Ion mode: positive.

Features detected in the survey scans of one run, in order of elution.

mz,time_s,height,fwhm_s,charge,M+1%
692.693,913,2.5e1,7,-,-
686.663,913,2.3e1,6,-,-
100.963,913,2.1e1,4,-,-
286.910,913,1.8e1,5,-,-
102.093,913,1.3e1,3,-,-
532.479,913,5.0e1,5,-,-
101.508,913,4.6e1,31,-,-
110.018,913,3.8e1,34,-,-
530.489,913,2.5e1,4,-,-
156.991,913,2.2e1,9,-,-
684.651,913,2.0e1,5,-,-
596.599,914,6.2e1,7,-,-
662.650,914,4.5e1,8,-,-
539.533,914,3.8e1,15,-,-
495.468,914,2.8e1,12,-,-
113.968,914,2.2e1,5,-,-
599.529,914,2.1e1,4,-,-
258.893,914,1.8e1,6,-,-
691.684,914,1.5e1,4,-,-
582.592,914,5.7e1,21,-,-
587.540,914,2.8e1,11,-,-
495.477,914,2.4e1,6,-,-
546.502,915,5.1e1,13,-,-
518.473,915,3.5e1,5,-,-
499.505,915,1.8e1,9,-,-
274.893,915,1.3e1,4,-,-
604.586,915,6.4e1,5,-,-
568.575,915,5.8e1,4,-,-
530.465,915,3.2e1,3,-,-
603.573,915,2.6e1,3,-,-
694.712,915,1.9e1,4,-,-
517.472,915,1.3e1,5,-,-
575.534,916,4.0e1,5,-,-
142.995,916,3.8e1,3,-,-
504.462,916,2.7e1,4,-,-
656.605,916,2.4e1,3,-,-
629.571,916,2.2e1,4,-,-
507.480,916,2.1e1,8,-,-
422.356,916,1.8e1,6,-,-
178.994,916,1.8e1,7,-,-
496.485,916,7.4e1,48,-,-
590.561,916,6.9e1,4,-,-
560.516,916,6.6e1,20,1,52
593.567,916,4.1e1,5,-,-
664.657,916,3.6e1,6,-,-
245.879,916,3.2e1,11,-,-
689.669,916,1.9e1,3,-,-
442.442,916,1.9e1,4,-,-
465.266,917,4.6e1,7,-,-
649.651,917,3.3e1,6,-,-
304.888,917,1.4e1,4,-,-
165.992,917,4.9e1,26,-,-
607.595,917,4.0e1,6,-,-
605.589,917,3.8e1,6,-,-
146.981,917,3.7e1,7,-,-
617.573,917,2.7e1,3,-,-
453.789,917,2.7e1,11,-,-
622.617,918,6.3e1,9,-,-
506.250,918,3.5e1,12,-,-
598.518,918,3.3e1,6,-,-
635.623,918,3.2e1,7,-,-
313.909,918,2.9e1,15,-,-
533.484,918,2.4e1,5,-,-
493.457,918,2.2e1,5,-,-
675.660,918,2.0e1,4,-,-
428.313,918,1.4e1,5,-,-
520.487,918,7.4e1,53,-,-
465.256,918,4.1e1,15,-,-
138.973,918,3.5e1,6,-,-
547.494,918,2.9e1,3,-,-
509.487,918,2.9e1,7,-,-
542.565,918,2.5e1,5,-,-
513.524,918,2.3e1,12,-,-
692.713,918,2.2e1,4,-,-
456.452,918,2.2e1,6,-,-
543.551,918,1.9e1,10,-,-
443.324,918,1.7e1,6,-,-
560.522,919,5.9e1,3,-,-
618.586,919,5.0e1,3,-,-
595.594,919,4.5e1,14,-,-
633.603,919,3.4e1,6,-,-
511.502,919,3.2e1,4,-,-
490.429,919,2.4e1,5,-,-
136.022,919,1.4e1,8,-,-
597.624,919,3.5e1,4,-,-
570.588,919,2.9e1,5,-,-
311.255,919,1.7e1,7,-,-
406.325,919,1.6e1,3,-,-
105.955,919,1.3e1,6,-,-
444.454,919,1.3e1,4,-,-
223.988,920,7.4e1,27,-,-
186.981,920,6.3e1,39,-,-
494.470,920,5.8e1,11,-,-
447.252,920,4.3e1,3,-,-
101.009,920,3.8e1,22,-,-
638.657,920,3.7e1,5,-,-
100.960,920,2.2e1,9,-,-
454.446,920,2.1e1,5,-,-
486.500,920,1.8e1,4,-,-
671.638,920,1.6e1,4,-,-
138.977,920,4.8e1,7,-,-
642.604,920,3.5e1,7,-,-
676.675,920,3.3e1,4,-,-
702.679,920,2.7e1,5,-,-
102.505,920,1.4e1,5,-,-
482.468,921,5.6e1,10,-,-
563.536,921,4.8e1,7,-,-
647.644,921,3.6e1,5,-,-
690.693,921,3.0e1,6,-,-
284.917,921,2.6e1,4,-,-
469.456,921,1.7e1,3,-,-
458.469,921,1.3e1,7,-,-
186.147,921,1.2e1,5,-,-
506.473,921,5.3e1,4,-,-
659.636,921,2.6e1,10,-,-
687.645,921,2.4e1,6,-,-
101.967,921,2.1e1,5,-,-
505.455,921,1.4e1,3,-,-
125.973,921,1.3e1,9,-,-
618.593,922,7.0e1,9,-,-
591.565,922,4.6e1,4,-,-
605.577,922,3.8e1,2,-,-
586.530,922,3.8e1,7,-,-
515.362,922,2.3e1,4,-,-
103.957,922,2.2e1,15,-,-
559.514,922,2.2e1,4,-,-
756.711,922,1.4e1,5,-,-
610.621,922,6.6e1,9,-,-
630.586,922,4.9e1,13,-,-
577.552,922,4.8e1,3,-,-
558.500,922,3.5e1,11,-,-
640.598,922,2.2e1,5,-,-
226.954,922,2.2e1,5,-,-
243.884,923,5.1e1,13,-,-
539.189,923,2.5e1,9,-,-
338.337,923,1.8e1,12,-,-
481.460,923,1.7e1,6,-,-
541.184,923,1.7e1,4,-,-
644.607,923,4.8e1,8,-,-
670.623,923,4.1e1,5,-,-
584.514,923,3.1e1,6,-,-
730.698,923,1.5e1,6,-,-
525.520,924,5.4e1,14,-,-
660.633,924,4.5e1,4,-,-
527.239,924,3.6e1,5,-,-
621.621,924,3.2e1,6,-,-
447.246,924,3.0e1,4,-,-
700.669,924,2.9e1,8,-,-
587.527,924,2.8e1,11,-,-
102.088,924,1.3e1,4,-,-
616.582,924,6.2e1,3,-,-
511.499,924,3.8e1,8,-,-
678.699,924,3.5e1,5,-,-
547.506,924,3.3e1,4,-,-
601.545,924,3.1e1,8,-,-
597.606,924,3.0e1,7,-,-
468.459,924,2.9e1,5,-,-
684.634,924,2.3e1,4,1,70
682.633,924,2.1e1,8,-,-
452.421,924,2.0e1,4,-,-
718.699,924,1.8e1,3,-,-
657.597,924,1.5e1,7,-,-
154.968,924,1.4e1,5,-,-
658.621,925,4.1e1,11,-,-
539.204,925,2.5e1,10,-,-
406.340,925,1.3e1,4,-,-
588.555,925,7.5e1,4,1,49
537.525,925,5.0e1,7,-,-
558.508,925,4.7e1,6,-,-
674.644,925,4.2e1,7,-,-
447.255,925,3.4e1,8,-,-
686.643,925,2.6e1,4,-,-
313.255,925,2.2e1,6,-,-
557.478,925,1.5e1,5,-,-
646.615,926,5.6e1,6,-,-
586.541,926,5.1e1,9,-,-
142.992,926,4.8e1,5,-,-
146.983,926,4.1e1,8,-,-
544.487,926,4.1e1,5,-,-
603.571,926,3.9e1,4,-,-
637.639,926,3.8e1,12,-,-
609.616,926,3.7e1,7,-,-
138.981,926,3.6e1,4,-,-
513.533,926,2.3e1,5,-,-
458.475,926,1.4e1,3,-,-
662.650,926,5.3e1,10,-,-
605.580,926,4.6e1,5,-,-
572.526,926,3.9e1,3,-,-
690.684,926,3.7e1,4,-,-
284.915,926,2.4e1,4,-,-
689.667,926,2.2e1,5,-,-
502.439,926,1.4e1,4,-,-
701.695,926,1.4e1,5,-,-
555.561,927,4.0e1,8,-,-
619.596,927,3.9e1,12,-,-
480.455,927,3.7e1,15,-,-
470.475,927,2.7e1,4,1,44
519.480,927,2.5e1,3,-,-
454.439,927,2.2e1,5,-,-
302.897,927,1.5e1,6,-,-
